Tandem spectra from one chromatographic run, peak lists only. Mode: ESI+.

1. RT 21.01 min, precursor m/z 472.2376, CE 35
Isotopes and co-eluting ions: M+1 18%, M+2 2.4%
174.1847: 72 | 264.1490: 1000 | 294.9861: 256 | 302.1063: 61 | 339.4054: 86 | 340.1873: 110 | 368.1377: 187 | 395.1174: 73 | 425.2358: 101 | 426.1081: 87

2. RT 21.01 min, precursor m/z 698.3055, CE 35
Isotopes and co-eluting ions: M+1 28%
283.2181: 420 | 434.2526: 1000 | 474.4386: 155 | 476.1472: 459 | 528.1476: 772 | 566.6812: 374 | 608.3199: 194 | 637.1342: 607 | 668.4496: 468 | 680.8807: 326

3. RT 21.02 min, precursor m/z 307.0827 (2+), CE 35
129.9698: 866 | 242.7257: 287 | 269.6809: 291 | 275.6044: 435 | 298.6350: 806 | 355.1724: 1000 | 381.1684: 61 | 409.2182: 157 | 484.2263: 632 | 538.3049: 155

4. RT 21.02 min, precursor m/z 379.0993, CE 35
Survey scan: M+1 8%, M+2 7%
204.0982: 143 | 247.1931: 1000 | 264.7958: 205 | 305.2934: 127 | 316.2641: 164 | 323.2351: 165 | 343.1734: 175 | 360.0325: 257 | 361.2426: 973 | 369.2528: 196

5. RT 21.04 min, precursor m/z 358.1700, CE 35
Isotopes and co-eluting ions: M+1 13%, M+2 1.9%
114.9544: 69 | 162.8730: 27 | 208.9072: 122 | 226.0524: 25 | 240.9937: 25 | 258.1304: 65 | 258.7955: 296 | 294.8808: 1000 | 339.8469: 83 | 340.7422: 393

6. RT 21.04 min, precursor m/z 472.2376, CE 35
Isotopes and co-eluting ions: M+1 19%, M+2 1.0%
173.9823: 89 | 258.8349: 128 | 264.1398: 1000 | 295.2082: 132 | 301.9482: 47 | 340.2432: 41 | 341.0807: 45 | 368.1889: 302 | 395.1935: 87 | 425.2675: 119

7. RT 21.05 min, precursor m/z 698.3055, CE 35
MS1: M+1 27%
401.4870: 247 | 447.2523: 536 | 490.0170: 306 | 527.0320: 769 | 565.5007: 228 | 566.3050: 305 | 567.3753: 305 | 640.9027: 1000 | 651.9773: 407 | 679.7824: 896

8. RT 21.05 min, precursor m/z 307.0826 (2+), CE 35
129.9422: 897 | 242.6993: 324 | 269.7186: 357 | 275.6696: 501 | 298.6303: 843 | 299.3150: 78 | 355.1604: 1000 | 409.1565: 148 | 484.1904: 614 | 538.2331: 169

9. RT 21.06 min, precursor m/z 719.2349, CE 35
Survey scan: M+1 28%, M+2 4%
379.2759: 335 | 437.1803: 422 | 526.1616: 305 | 527.4846: 1000 | 539.2133: 766 | 543.7565: 464 | 548.7494: 646 | 587.4414: 555 | 665.4398: 430 | 700.4072: 599

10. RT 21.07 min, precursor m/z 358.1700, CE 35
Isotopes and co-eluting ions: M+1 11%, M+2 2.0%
114.9101: 74 | 150.0799: 27 | 178.8374: 22 | 208.8801: 120 | 240.9415: 25 | 257.9778: 41 | 258.8755: 312 | 294.9066: 1000 | 339.4205: 32 | 340.8169: 431

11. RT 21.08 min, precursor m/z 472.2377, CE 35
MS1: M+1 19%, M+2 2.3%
174.0162: 94 | 258.9452: 172 | 264.1155: 1000 | 295.0376: 251 | 323.1407: 106 | 339.2422: 66 | 340.0167: 152 | 368.2158: 309 | 425.2419: 129 | 426.2588: 143

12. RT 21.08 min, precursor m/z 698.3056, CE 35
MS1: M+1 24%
396.3427: 154 | 516.3952: 144 | 527.4673: 1000 | 535.9281: 193 | 550.5510: 214 | 569.3386: 265 | 570.3478: 142 | 654.7479: 164 | 667.2678: 377 | 679.9622: 367

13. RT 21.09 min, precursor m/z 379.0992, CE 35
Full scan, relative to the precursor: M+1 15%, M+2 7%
130.1410: 92 | 247.0833: 1000 | 289.1393: 105 | 305.2364: 234 | 313.8562: 341 | 316.2259: 279 | 348.2051: 256 | 360.1566: 247 | 361.1781: 706 | 363.9785: 104

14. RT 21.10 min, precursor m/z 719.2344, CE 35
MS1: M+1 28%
395.1733: 574 | 493.1425: 762 | 527.3276: 1000 | 590.1485: 689 | 675.7797: 864 | 700.1990: 732

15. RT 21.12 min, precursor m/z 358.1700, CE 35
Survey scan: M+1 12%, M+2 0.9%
114.9690: 70 | 162.8749: 32 | 208.9100: 138 | 226.0971: 49 | 258.1426: 66 | 258.8438: 386 | 295.0927: 1000 | 339.2072: 29 | 340.1803: 171 | 340.8860: 492

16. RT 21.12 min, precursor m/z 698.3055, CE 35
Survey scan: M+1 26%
295.3304: 443 | 454.2667: 813 | 460.0364: 404 | 553.4419: 249 | 569.3497: 1000 | 608.0524: 340 | 652.1989: 531 | 680.8476: 310

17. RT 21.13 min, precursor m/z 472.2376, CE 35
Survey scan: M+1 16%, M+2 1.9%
174.1931: 46 | 264.1353: 1000 | 295.1603: 202 | 323.1990: 60 | 339.6881: 167 | 368.2397: 383 | 395.1921: 59 | 425.0941: 225 | 425.9016: 50 | 453.1705: 126

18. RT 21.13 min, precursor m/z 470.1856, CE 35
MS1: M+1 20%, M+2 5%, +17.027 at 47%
219.1085: 449 | 261.2507: 348 | 262.0298: 388 | 338.0908: 1000 | 340.9747: 615 | 378.2305: 162 | 416.2461: 207 | 423.9919: 823 | 450.9991: 191 | 452.2404: 371

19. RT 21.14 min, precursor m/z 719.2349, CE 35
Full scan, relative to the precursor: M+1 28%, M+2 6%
303.1235: 298 | 364.9533: 286 | 395.2468: 1000 | 571.5555: 483 | 586.9594: 468 | 673.2243: 183 | 700.3951: 413

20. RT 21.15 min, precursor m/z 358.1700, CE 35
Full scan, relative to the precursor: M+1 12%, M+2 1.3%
114.9706: 83 | 162.9690: 47 | 179.0857: 34 | 208.9208: 163 | 257.9977: 89 | 258.9114: 443 | 295.0779: 1000 | 339.1368: 30 | 339.8611: 43 | 340.6990: 563

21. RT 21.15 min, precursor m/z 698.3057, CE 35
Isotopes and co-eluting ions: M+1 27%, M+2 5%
493.5469: 284 | 496.2776: 1000 | 535.3771: 219 | 568.0372: 185 | 569.2369: 266 | 593.3730: 375 | 600.1364: 466 | 637.2875: 181

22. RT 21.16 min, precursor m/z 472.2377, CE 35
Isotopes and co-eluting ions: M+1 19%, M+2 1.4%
174.1112: 90 | 259.0839: 117 | 264.1469: 1000 | 295.1559: 214 | 339.8523: 149 | 368.1852: 323 | 425.1354: 256 | 426.2379: 146 | 453.2595: 74 | 454.1789: 56

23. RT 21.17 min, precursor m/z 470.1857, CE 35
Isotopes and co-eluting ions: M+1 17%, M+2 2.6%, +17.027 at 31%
219.0759: 161 | 251.1031: 375 | 261.7288: 878 | 292.1583: 162 | 295.1314: 293 | 337.8267: 1000 | 340.8558: 599 | 424.0464: 876 | 451.1531: 420 | 452.1786: 365

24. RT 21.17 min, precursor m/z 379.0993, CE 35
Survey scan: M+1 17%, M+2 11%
231.1931: 141 | 247.1446: 1000 | 264.7314: 126 | 297.1522: 156 | 305.3401: 505 | 313.8489: 178 | 316.1776: 303 | 343.2044: 231 | 360.3914: 298 | 361.1830: 539

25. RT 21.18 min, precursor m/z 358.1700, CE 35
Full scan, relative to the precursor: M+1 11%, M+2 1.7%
114.9580: 76 | 150.0148: 28 | 163.0552: 28 | 208.9152: 141 | 226.1110: 35 | 241.1133: 26 | 258.8435: 416 | 294.3404: 200 | 294.9859: 1000 | 340.7810: 511

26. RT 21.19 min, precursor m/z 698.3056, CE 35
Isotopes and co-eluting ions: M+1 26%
529.6310: 1000 | 558.5493: 213 | 567.8733: 707 | 568.6165: 358 | 569.5294: 661 | 607.7149: 228 | 639.1808: 99 | 652.2357: 496 | 680.3450: 138 | 689.6850: 466

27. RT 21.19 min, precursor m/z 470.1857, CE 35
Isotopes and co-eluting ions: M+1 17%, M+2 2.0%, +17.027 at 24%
219.2437: 104 | 251.1799: 206 | 258.9160: 155 | 294.8309: 190 | 338.0182: 1000 | 340.3896: 115 | 341.0340: 195 | 424.1121: 975 | 451.1988: 182 | 452.3886: 446

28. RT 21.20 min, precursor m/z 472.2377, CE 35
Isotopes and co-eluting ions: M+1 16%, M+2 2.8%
174.0375: 101 | 258.7852: 125 | 264.2503: 1000 | 295.2003: 185 | 323.0435: 105 | 339.8703: 132 | 341.0531: 82 | 368.0630: 415 | 425.2719: 330 | 426.1045: 116

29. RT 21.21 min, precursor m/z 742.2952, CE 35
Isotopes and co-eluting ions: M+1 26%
399.9477: 145 | 402.2796: 229 | 543.1364: 406 | 557.5740: 1000 | 562.4413: 176 | 570.6605: 422 | 596.2430: 211 | 609.6826: 312 | 613.2511: 464 | 698.4027: 375

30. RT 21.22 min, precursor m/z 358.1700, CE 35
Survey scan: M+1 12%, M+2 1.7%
114.9936: 86 | 150.1163: 33 | 162.8516: 28 | 208.9047: 160 | 241.0592: 29 | 257.9359: 61 | 258.8822: 412 | 295.0277: 1000 | 340.1451: 71 | 340.8364: 487

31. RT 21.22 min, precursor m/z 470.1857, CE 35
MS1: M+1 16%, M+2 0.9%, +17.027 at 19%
219.0910: 209 | 261.9373: 419 | 292.0648: 157 | 295.0723: 175 | 338.0213: 695 | 378.2590: 198 | 423.4520: 264 | 424.1140: 1000 | 451.3785: 228 | 452.1187: 170

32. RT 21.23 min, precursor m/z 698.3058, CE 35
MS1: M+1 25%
566.0700: 219 | 569.3191: 280 | 581.8902: 217 | 624.2791: 747 | 631.7659: 576 | 633.5814: 1000 | 636.3267: 115 | 661.8531: 206 | 680.0370: 609

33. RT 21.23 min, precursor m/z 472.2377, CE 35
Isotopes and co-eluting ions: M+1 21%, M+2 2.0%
174.1732: 95 | 258.7095: 135 | 264.0265: 1000 | 277.1754: 98 | 294.9327: 207 | 322.9208: 150 | 340.0045: 104 | 368.0445: 346 | 425.1247: 425 | 426.0623: 284

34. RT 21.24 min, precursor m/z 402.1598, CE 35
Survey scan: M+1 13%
163.0550: 45 | 209.0716: 26 | 302.9319: 37 | 320.3432: 118 | 320.9713: 462 | 338.8738: 1000 | 356.1188: 24 | 384.2412: 27 | 384.9754: 26

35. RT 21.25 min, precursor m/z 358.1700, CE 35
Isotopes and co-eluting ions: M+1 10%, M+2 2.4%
115.0147: 76 | 150.0602: 25 | 179.0664: 26 | 208.8395: 123 | 226.0728: 34 | 257.9662: 89 | 258.9173: 354 | 294.2744: 146 | 294.9551: 1000 | 340.8047: 550

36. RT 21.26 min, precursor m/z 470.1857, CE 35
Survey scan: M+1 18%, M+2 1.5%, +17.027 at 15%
258.8659: 107 | 261.7674: 346 | 276.1404: 211 | 294.7931: 129 | 338.0476: 526 | 340.8586: 143 | 378.0706: 112 | 423.0777: 160 | 424.1502: 1000 | 451.0582: 118

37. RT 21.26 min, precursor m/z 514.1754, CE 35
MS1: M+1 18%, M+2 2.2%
162.9178: 44 | 292.0294: 114 | 305.8674: 93 | 320.1510: 56 | 320.9058: 477 | 338.1963: 188 | 338.9562: 679 | 385.0847: 47 | 467.3818: 104 | 468.1058: 1000

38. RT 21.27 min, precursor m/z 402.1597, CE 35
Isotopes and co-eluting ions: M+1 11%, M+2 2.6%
162.9567: 55 | 208.8657: 38 | 302.8460: 40 | 321.0940: 511 | 338.2548: 160 | 338.9119: 1000 | 356.2229: 22 | 366.8771: 37 | 384.8359: 58

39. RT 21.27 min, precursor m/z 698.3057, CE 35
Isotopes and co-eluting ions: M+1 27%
239.2569: 216 | 410.0889: 1000 | 527.0744: 575 | 532.4606: 370 | 550.2341: 449 | 563.8717: 496 | 568.0694: 279 | 569.2119: 467 | 631.9981: 725 | 652.1303: 674

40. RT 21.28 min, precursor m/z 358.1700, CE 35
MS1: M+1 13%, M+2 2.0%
114.9190: 76 | 150.0820: 31 | 162.9446: 27 | 225.9479: 33 | 257.9245: 43 | 258.7521: 356 | 294.3540: 195 | 294.9818: 1000 | 339.9507: 42 | 340.7210: 458

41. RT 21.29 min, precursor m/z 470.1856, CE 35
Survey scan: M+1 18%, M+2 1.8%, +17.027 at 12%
219.1467: 52 | 262.0092: 279 | 276.0065: 87 | 295.2205: 58 | 337.3231: 108 | 338.0275: 252 | 378.1607: 197 | 423.4928: 241 | 424.2315: 1000 | 452.1290: 53

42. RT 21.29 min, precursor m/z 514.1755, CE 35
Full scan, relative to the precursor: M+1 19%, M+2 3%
162.9098: 78 | 292.0071: 145 | 303.1758: 26 | 305.8464: 128 | 320.1728: 65 | 320.9703: 399 | 338.0492: 227 | 338.9478: 587 | 384.7830: 47 | 467.9273: 1000

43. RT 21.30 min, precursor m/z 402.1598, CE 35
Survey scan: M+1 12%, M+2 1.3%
162.9372: 53 | 208.9134: 45 | 302.9550: 46 | 320.0937: 83 | 320.9899: 632 | 338.3630: 293 | 339.0215: 1000 | 366.6783: 25 | 384.4122: 31 | 385.0630: 34

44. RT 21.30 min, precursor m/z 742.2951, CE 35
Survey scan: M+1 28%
478.3011: 249 | 534.3444: 176 | 612.9683: 1000

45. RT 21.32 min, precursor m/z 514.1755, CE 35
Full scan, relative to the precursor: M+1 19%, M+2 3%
163.0093: 58 | 291.9779: 147 | 302.8931: 37 | 305.9592: 78 | 320.8779: 439 | 337.2425: 26 | 338.3668: 385 | 339.1093: 583 | 384.7494: 80 | 467.9252: 1000

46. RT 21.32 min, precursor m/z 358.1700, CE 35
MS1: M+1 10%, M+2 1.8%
114.9163: 64 | 162.9585: 29 | 208.8199: 110 | 240.9340: 28 | 257.8507: 39 | 258.8499: 341 | 293.8256: 60 | 294.9435: 1000 | 339.7807: 60 | 340.7004: 413

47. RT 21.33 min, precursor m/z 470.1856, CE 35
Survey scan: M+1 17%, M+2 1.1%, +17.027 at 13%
251.1694: 37 | 261.9124: 89 | 276.0951: 89 | 295.0103: 47 | 322.1510: 42 | 337.8947: 215 | 360.1093: 63 | 378.1007: 173 | 423.4173: 131 | 424.1212: 1000

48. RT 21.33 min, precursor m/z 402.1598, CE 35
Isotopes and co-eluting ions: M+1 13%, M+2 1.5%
162.8906: 43 | 208.9991: 24 | 302.9821: 33 | 320.2108: 39 | 320.9583: 519 | 338.8467: 1000 | 384.1934: 22 | 384.9264: 37

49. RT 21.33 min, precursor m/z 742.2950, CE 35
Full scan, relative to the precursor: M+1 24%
371.0877: 213 | 402.1613: 243 | 405.2479: 342 | 551.5594: 330 | 610.3192: 261 | 613.4171: 634 | 627.6566: 1000

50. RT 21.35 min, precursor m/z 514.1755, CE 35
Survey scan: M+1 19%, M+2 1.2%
162.9476: 48 | 208.8887: 39 | 291.8652: 142 | 302.8735: 44 | 305.9017: 66 | 320.7765: 481 | 338.2837: 289 | 339.0642: 559 | 384.9324: 56 | 467.9356: 1000

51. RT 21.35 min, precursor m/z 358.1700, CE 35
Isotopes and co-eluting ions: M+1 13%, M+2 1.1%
115.0216: 87 | 162.9537: 32 | 178.8087: 28 | 208.8895: 121 | 240.8966: 29 | 258.0508: 60 | 258.8978: 323 | 294.9227: 1000 | 340.1063: 95 | 340.8842: 394

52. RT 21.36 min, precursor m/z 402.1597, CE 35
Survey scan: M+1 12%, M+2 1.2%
163.0150: 39 | 208.8735: 41 | 302.9479: 33 | 320.8088: 562 | 338.8704: 1000 | 384.9272: 33

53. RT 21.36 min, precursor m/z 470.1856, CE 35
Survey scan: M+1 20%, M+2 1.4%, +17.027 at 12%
261.9408: 50 | 276.0384: 114 | 322.1307: 42 | 335.9536: 46 | 337.8945: 122 | 340.6985: 35 | 360.1958: 27 | 378.1046: 152 | 424.0692: 1000

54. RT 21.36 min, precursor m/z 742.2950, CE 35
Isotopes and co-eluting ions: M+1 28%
396.5754: 634 | 565.6057: 427 | 591.6873: 485 | 613.0259: 1000

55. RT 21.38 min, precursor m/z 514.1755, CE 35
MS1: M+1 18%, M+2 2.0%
208.8930: 42 | 291.9371: 127 | 305.9341: 90 | 320.2231: 65 | 320.9977: 433 | 338.0953: 235 | 338.9406: 700 | 385.0718: 58 | 467.4124: 126 | 468.0940: 1000

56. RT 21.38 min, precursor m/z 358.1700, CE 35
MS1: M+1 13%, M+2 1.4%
114.9573: 57 | 149.9642: 29 | 208.8705: 131 | 226.0877: 30 | 258.2078: 62 | 258.9252: 314 | 294.1499: 90 | 294.9072: 1000 | 340.1678: 80 | 340.8705: 413

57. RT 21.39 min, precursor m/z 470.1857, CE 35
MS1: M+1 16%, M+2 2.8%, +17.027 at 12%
261.9762: 65 | 276.0444: 97 | 295.1380: 23 | 322.1600: 37 | 335.7944: 34 | 336.9601: 21 | 338.0892: 77 | 360.1270: 48 | 378.2538: 172 | 424.2312: 1000

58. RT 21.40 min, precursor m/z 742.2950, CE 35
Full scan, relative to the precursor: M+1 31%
581.7353: 1000 | 596.2118: 970 | 621.0480: 307 | 725.2015: 619

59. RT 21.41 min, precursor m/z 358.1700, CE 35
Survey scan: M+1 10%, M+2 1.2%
114.9866: 71 | 150.0271: 28 | 178.9915: 39 | 209.0371: 105 | 226.0656: 34 | 258.8219: 377 | 294.2270: 209 | 294.9995: 1000 | 339.9461: 96 | 340.8416: 452

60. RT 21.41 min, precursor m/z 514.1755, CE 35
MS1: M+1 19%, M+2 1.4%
162.8908: 53 | 208.8088: 38 | 292.0798: 157 | 306.0900: 50 | 320.8223: 578 | 338.0946: 242 | 338.9626: 763 | 385.0254: 61 | 467.5363: 114 | 468.1383: 1000

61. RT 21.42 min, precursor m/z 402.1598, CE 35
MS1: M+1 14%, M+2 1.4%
162.9134: 57 | 208.8523: 29 | 302.9263: 33 | 321.0918: 429 | 338.8815: 1000 | 356.1182: 21 | 384.8175: 43

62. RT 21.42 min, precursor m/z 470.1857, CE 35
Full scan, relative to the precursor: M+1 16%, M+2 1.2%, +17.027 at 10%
261.9657: 40 | 276.1049: 89 | 322.1064: 24 | 335.9617: 44 | 337.1545: 21 | 338.0696: 55 | 360.0179: 35 | 378.1710: 175 | 388.0220: 22 | 424.0592: 1000

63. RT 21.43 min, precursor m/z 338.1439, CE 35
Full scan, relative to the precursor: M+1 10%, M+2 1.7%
129.9456: 1000 | 208.8561: 65 | 291.2979: 74 | 291.9549: 451

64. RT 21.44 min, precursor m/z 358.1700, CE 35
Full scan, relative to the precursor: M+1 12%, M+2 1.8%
114.9198: 72 | 163.0237: 28 | 208.8180: 141 | 226.0083: 27 | 257.7304: 37 | 258.7688: 341 | 294.1228: 107 | 294.9439: 1000 | 339.7880: 33 | 340.7426: 442

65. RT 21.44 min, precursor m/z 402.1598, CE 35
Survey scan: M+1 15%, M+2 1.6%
162.8686: 42 | 208.8022: 33 | 302.9285: 37 | 321.0613: 442 | 338.8763: 1000 | 384.8044: 50

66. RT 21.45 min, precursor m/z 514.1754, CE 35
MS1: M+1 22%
162.9373: 50 | 208.9147: 25 | 291.9701: 127 | 306.0899: 71 | 320.2449: 81 | 320.9431: 378 | 338.1369: 298 | 339.0461: 640 | 384.9843: 72 | 467.9395: 1000

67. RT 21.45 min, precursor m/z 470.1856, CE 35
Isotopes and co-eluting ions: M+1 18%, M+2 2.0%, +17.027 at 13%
261.8554: 36 | 276.0307: 98 | 294.9419: 22 | 322.1388: 28 | 335.9684: 31 | 338.0556: 34 | 360.1709: 45 | 378.2137: 167 | 424.0492: 1000

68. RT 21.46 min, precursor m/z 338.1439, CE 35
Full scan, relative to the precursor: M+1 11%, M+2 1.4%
129.9683: 1000 | 162.8762: 25 | 208.9787: 46 | 292.0353: 423

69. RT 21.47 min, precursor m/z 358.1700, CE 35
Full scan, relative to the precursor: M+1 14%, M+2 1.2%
114.9101: 68 | 150.0121: 39 | 178.7924: 32 | 208.9864: 135 | 257.8795: 38 | 258.7789: 411 | 294.3631: 211 | 294.9969: 1000 | 339.7841: 86 | 340.8384: 528

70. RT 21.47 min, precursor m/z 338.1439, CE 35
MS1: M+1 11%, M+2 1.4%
130.0618: 1000 | 162.9139: 34 | 208.8591: 36 | 291.8883: 500

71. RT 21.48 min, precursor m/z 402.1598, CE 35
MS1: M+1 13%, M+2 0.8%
162.9303: 52 | 208.9593: 33 | 303.1365: 21 | 321.1378: 411 | 338.3351: 179 | 339.0587: 1000 | 384.1426: 27 | 384.9198: 42

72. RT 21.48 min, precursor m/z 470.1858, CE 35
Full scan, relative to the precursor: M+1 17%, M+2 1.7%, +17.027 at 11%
261.8824: 22 | 275.9957: 83 | 322.1857: 27 | 335.9211: 41 | 338.0901: 35 | 360.1132: 35 | 378.0745: 152 | 424.0438: 1000

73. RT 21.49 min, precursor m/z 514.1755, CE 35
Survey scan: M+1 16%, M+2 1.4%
163.0350: 43 | 291.9488: 93 | 302.9945: 43 | 305.8461: 72 | 320.2101: 78 | 320.9418: 334 | 338.3537: 312 | 339.1321: 515 | 384.2906: 43 | 467.9712: 1000

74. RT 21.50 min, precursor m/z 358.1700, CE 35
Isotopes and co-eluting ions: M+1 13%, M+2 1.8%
115.0082: 68 | 178.9702: 30 | 208.8788: 117 | 226.0180: 25 | 258.1766: 96 | 258.8779: 272 | 294.9067: 1000 | 339.8502: 51 | 340.7947: 431

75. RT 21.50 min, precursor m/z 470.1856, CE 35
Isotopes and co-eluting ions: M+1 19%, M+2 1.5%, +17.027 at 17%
276.0140: 95 | 322.1809: 38 | 335.9176: 43 | 338.0167: 34 | 360.0447: 46 | 378.1520: 181 | 424.0538: 1000

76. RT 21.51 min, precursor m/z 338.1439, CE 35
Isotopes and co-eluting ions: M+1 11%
129.9699: 1000 | 162.9860: 26 | 208.8982: 50 | 291.3428: 84 | 292.0114: 435

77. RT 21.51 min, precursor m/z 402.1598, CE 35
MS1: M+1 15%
162.9626: 50 | 208.9755: 36 | 302.9925: 33 | 320.3891: 174 | 321.0775: 408 | 338.8617: 1000 | 384.7462: 49

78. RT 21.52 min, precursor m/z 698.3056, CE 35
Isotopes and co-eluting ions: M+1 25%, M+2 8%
220.9821: 485 | 319.3267: 114 | 330.8533: 299 | 498.0598: 269 | 536.4344: 680 | 653.9578: 184 | 680.2813: 1000

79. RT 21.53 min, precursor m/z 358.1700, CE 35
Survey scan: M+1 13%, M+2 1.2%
114.9780: 92 | 150.1045: 28 | 178.9745: 34 | 209.0085: 136 | 241.0644: 29 | 258.0568: 96 | 258.8171: 406 | 295.0100: 1000 | 339.8076: 92 | 340.7689: 523

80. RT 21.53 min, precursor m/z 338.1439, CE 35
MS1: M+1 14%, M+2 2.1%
129.9248: 1000 | 162.9579: 29 | 208.9778: 54 | 291.2872: 69 | 291.9510: 418

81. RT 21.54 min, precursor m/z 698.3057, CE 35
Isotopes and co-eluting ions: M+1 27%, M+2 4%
248.8961: 207 | 489.4543: 249 | 549.9930: 407 | 565.4868: 423 | 569.2279: 491 | 606.1205: 360 | 608.4511: 221 | 637.8740: 151 | 654.4737: 542 | 662.2328: 1000

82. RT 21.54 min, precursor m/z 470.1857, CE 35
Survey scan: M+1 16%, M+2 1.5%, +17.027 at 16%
275.9754: 97 | 322.0636: 33 | 335.8788: 40 | 337.9501: 26 | 360.0269: 46 | 378.1732: 162 | 388.0375: 21 | 424.0530: 1000

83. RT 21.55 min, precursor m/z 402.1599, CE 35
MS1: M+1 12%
162.9311: 46 | 208.8607: 31 | 302.9922: 22 | 320.0363: 72 | 321.0078: 616 | 338.2662: 159 | 338.9422: 1000 | 356.1516: 26 | 383.9578: 23 | 384.7763: 45

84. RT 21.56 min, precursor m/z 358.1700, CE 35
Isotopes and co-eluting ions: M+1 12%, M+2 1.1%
115.0215: 88 | 178.8906: 26 | 208.9123: 121 | 257.8770: 31 | 258.8561: 375 | 294.1797: 155 | 294.9391: 1000 | 339.2214: 26 | 340.1971: 129 | 340.7995: 422

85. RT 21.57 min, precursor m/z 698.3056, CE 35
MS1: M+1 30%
424.0720: 153 | 498.3046: 1000 | 499.9114: 263 | 569.0827: 119 | 603.5649: 624 | 636.5461: 266 | 655.2004: 144 | 662.1981: 187 | 669.0554: 388

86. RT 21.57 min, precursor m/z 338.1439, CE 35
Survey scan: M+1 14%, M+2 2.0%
129.9826: 1000 | 162.9313: 30 | 208.9207: 56 | 291.3325: 58 | 292.0406: 445

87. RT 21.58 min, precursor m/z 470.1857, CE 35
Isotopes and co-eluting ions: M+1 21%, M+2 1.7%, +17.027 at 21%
276.0802: 93 | 321.6632: 27 | 322.2820: 30 | 335.9764: 45 | 360.0566: 35 | 378.2084: 169 | 424.0560: 1000

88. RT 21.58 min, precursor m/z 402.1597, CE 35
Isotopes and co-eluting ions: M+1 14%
162.9613: 56 | 208.8733: 38 | 302.8859: 37 | 320.8419: 696 | 338.3244: 203 | 338.9791: 1000 | 356.1544: 28

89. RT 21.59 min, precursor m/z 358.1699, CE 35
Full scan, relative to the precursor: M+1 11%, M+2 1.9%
114.9103: 68 | 150.0941: 30 | 208.9292: 125 | 226.0933: 31 | 258.2130: 103 | 258.9695: 309 | 294.0276: 109 | 294.9483: 1000 | 339.7847: 60 | 340.8349: 489

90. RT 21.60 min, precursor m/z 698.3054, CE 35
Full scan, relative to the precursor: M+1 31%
504.5048: 362 | 521.9077: 609 | 568.8803: 658 | 608.3867: 381 | 652.0330: 1000 | 662.5637: 254

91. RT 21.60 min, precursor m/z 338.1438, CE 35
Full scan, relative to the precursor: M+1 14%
129.9760: 1000 | 208.8888: 61 | 292.1130: 365

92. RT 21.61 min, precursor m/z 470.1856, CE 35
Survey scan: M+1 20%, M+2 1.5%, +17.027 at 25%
276.0379: 102 | 322.1069: 27 | 335.9967: 39 | 360.1460: 46 | 378.0892: 149 | 424.0909: 1000

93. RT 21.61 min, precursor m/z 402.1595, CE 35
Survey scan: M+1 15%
163.0194: 54 | 208.9144: 43 | 302.8968: 53 | 320.2270: 127 | 321.0307: 601 | 338.3974: 244 | 339.0309: 1000 | 356.1380: 28

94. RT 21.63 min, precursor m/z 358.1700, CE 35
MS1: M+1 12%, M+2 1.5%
115.0475: 104 | 208.9272: 118 | 226.0931: 38 | 240.9894: 32 | 258.0091: 41 | 258.7688: 386 | 294.3179: 225 | 295.0467: 1000 | 339.3923: 33 | 340.6999: 532

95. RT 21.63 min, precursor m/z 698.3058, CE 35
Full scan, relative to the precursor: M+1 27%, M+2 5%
538.0096: 229 | 583.8314: 1000 | 608.3388: 311 | 645.6484: 801

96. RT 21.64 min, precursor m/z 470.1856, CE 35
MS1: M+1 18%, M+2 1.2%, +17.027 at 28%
276.1339: 92 | 322.0696: 26 | 335.9641: 38 | 337.9981: 24 | 360.0811: 36 | 378.0893: 172 | 424.0501: 1000

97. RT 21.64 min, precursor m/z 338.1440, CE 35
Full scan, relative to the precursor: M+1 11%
130.0726: 1000 | 163.0619: 23 | 208.8875: 63 | 292.0891: 333

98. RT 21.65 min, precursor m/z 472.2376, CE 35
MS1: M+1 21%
264.1193: 240 | 323.0778: 140 | 324.1102: 86 | 367.9970: 689 | 379.1973: 134 | 380.1273: 68 | 395.1046: 162 | 407.2445: 76 | 425.1438: 1000 | 426.1657: 605

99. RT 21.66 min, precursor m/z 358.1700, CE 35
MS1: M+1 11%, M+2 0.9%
115.0148: 85 | 150.0501: 35 | 208.9397: 144 | 240.9675: 28 | 258.0129: 69 | 258.8505: 356 | 294.3232: 235 | 294.9873: 1000 | 339.7565: 69 | 340.7317: 442

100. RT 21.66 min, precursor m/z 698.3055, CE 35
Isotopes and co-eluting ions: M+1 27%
489.7379: 272 | 498.0061: 162 | 528.2835: 884 | 536.4543: 288 | 541.2826: 324 | 571.1923: 1000 | 646.3987: 879 | 653.1426: 474 | 677.8478: 199 | 680.0781: 563

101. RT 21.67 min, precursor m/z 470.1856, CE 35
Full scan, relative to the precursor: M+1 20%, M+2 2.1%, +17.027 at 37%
276.0489: 92 | 322.0770: 35 | 335.9463: 44 | 360.1150: 47 | 378.1198: 159 | 424.0721: 1000

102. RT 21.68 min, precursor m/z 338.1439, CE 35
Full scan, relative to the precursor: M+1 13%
129.9409: 1000 | 162.9864: 39 | 208.8762: 64 | 291.8893: 504

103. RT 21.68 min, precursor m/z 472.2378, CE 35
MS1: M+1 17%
264.0829: 128 | 276.9925: 50 | 323.0508: 164 | 335.0688: 55 | 368.1710: 310 | 379.1763: 87 | 395.0308: 72 | 407.2354: 48 | 425.0589: 1000 | 426.0847: 313

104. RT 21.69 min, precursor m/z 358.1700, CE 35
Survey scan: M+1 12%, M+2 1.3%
115.0099: 81 | 150.1151: 25 | 209.0236: 112 | 226.1109: 27 | 258.1891: 115 | 258.8637: 327 | 294.2798: 184 | 295.0833: 1000 | 339.8756: 46 | 340.7841: 413

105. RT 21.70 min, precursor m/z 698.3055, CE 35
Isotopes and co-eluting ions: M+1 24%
363.3478: 458 | 395.1205: 161 | 418.0458: 177 | 489.7347: 546 | 505.9932: 560 | 652.0741: 1000 | 665.3347: 912

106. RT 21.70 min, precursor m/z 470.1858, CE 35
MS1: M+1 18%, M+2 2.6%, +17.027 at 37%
276.1183: 92 | 322.0391: 30 | 335.8978: 30 | 360.1318: 40 | 378.1167: 191 | 424.1188: 1000

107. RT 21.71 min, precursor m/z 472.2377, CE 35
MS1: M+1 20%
264.2206: 111 | 277.1259: 45 | 323.0366: 171 | 335.1136: 55 | 368.0179: 485 | 379.1655: 80 | 395.1158: 98 | 407.1848: 59 | 425.1089: 1000 | 426.2258: 290

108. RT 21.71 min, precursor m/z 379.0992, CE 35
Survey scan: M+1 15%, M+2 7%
217.1623: 215 | 247.1367: 1000 | 276.0527: 514 | 277.0787: 315 | 302.0288: 207 | 305.2365: 218 | 313.1358: 555 | 334.3209: 279 | 360.1592: 346 | 361.1776: 975

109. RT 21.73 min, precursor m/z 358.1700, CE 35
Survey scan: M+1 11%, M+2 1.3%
114.9966: 92 | 178.8680: 35 | 208.9149: 136 | 226.0849: 35 | 240.9354: 28 | 257.7271: 40 | 258.7555: 421 | 276.9523: 28 | 295.1247: 1000 | 340.6913: 582

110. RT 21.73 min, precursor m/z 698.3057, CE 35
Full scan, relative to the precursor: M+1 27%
480.5308: 195 | 506.7504: 1000 | 528.8434: 983 | 568.3522: 180 | 616.2108: 435 | 632.8292: 847 | 653.4284: 333 | 654.2171: 184 | 663.0057: 667 | 680.1633: 361

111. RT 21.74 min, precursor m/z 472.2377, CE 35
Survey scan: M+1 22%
264.1926: 207 | 277.1347: 80 | 323.0092: 242 | 324.1074: 78 | 368.0176: 1000 | 379.0358: 104 | 395.1534: 178 | 407.0036: 97 | 425.1337: 994 | 426.2160: 480

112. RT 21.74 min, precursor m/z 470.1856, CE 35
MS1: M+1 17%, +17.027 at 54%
276.0554: 72 | 322.1881: 25 | 336.0393: 35 | 360.0989: 38 | 378.1676: 138 | 424.0991: 1000

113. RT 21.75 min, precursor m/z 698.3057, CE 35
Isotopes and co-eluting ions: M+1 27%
396.9796: 386 | 407.2420: 490 | 454.4494: 887 | 583.2649: 892 | 597.6313: 970 | 607.3242: 342 | 608.8880: 922 | 652.6973: 1000 | 653.4775: 894 | 681.5886: 289

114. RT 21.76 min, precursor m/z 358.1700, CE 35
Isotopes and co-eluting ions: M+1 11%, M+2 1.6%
114.9088: 67 | 150.0905: 24 | 162.9364: 24 | 208.8233: 111 | 240.9436: 24 | 257.9127: 39 | 258.7562: 316 | 294.8817: 1000 | 339.6907: 51 | 340.7590: 400

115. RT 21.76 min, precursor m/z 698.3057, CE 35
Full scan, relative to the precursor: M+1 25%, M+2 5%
351.0561: 571 | 363.1733: 265 | 522.6401: 976 | 565.9280: 350 | 606.2518: 1000

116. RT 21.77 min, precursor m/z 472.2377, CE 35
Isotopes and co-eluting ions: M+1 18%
264.2604: 146 | 277.2336: 85 | 323.1631: 122 | 367.0721: 87 | 368.0292: 646 | 379.1527: 113 | 395.0658: 161 | 407.2204: 67 | 425.0969: 1000 | 426.1347: 338

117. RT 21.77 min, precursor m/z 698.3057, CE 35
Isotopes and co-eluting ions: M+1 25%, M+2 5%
296.0418: 290 | 493.1077: 372 | 508.6001: 207 | 564.8708: 620 | 601.2318: 951 | 625.5943: 310 | 632.3902: 1000 | 653.1804: 580 | 679.2239: 542

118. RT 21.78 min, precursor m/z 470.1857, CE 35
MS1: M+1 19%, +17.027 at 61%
276.0753: 93 | 336.0214: 46 | 338.0233: 34 | 360.0770: 50 | 378.1761: 138 | 424.1757: 1000

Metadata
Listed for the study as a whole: Petroselinum crispum, blank sample
Instrument: LTQ-FT (Thermo Fisher Scientific)
Run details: organism: Petroselinum crispum; tissue: root; cultivar: Paramount; treatment: cultivation shelf grown
Project: LC-MS analysis of parsley
Accession: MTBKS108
